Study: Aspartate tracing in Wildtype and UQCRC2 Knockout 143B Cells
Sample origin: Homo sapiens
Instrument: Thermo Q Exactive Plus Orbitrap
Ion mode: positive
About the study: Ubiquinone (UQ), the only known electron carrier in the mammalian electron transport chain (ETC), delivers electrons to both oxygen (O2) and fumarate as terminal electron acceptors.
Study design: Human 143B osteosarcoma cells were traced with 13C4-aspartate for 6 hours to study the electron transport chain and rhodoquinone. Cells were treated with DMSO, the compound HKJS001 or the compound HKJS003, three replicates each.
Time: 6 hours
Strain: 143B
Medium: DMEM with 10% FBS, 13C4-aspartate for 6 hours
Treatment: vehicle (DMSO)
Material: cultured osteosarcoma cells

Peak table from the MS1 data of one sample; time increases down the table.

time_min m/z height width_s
13.23 99.092 4.8e4 118
13.23 222.149 4.4e4 106
13.23 159.157 4.3e4 13
13.23 185.082 3.7e4 16
13.25 176.116 1.7e5 25
13.25 137.053 7.6e4 16
13.25 238.115 7.5e4 22
13.25 119.061 5.7e4 42
13.25 176.143 5.4e4 351
13.25 127.112 4.5e4 9
13.25 420.331 4.5e4 30
13.25 227.128 4.1e4 183
13.25 214.159 3.9e4 13
13.25 218.973 3.6e4 22
13.28 137.066 2.7e5 33
13.28 197.101 1.2e5 22
13.28 212.086 1.0e5 92
13.28 386.206 9.5e4 20
13.28 137.061 9.0e4 16
13.28 137.087 7.5e4 36
13.28 228.123 5.2e4 22
13.28 141.983 5.1e4 115
13.28 137.123 4.8e4 33
13.28 160.097 4.7e4 20
13.28 125.060 4.4e4 30
13.28 200.128 4.2e4 100
13.28 220.206 3.1e4 12
13.28 196.169 3.0e4 12
13.28 212.110 2.6e4 13
13.30 137.076 2.6e5 39
13.30 158.092 2.3e5 17
13.30 185.117 5.0e4 125
13.30 90.018 3.7e4 23
13.30 108.045 3.1e4 22
13.30 140.070 3.1e4 12
13.33 116.071 1.9e5 33
13.33 219.109 9.2e4 20
13.33 400.244 4.8e4 179
13.33 260.997 4.0e4 12
13.33 174.149 3.7e4 10
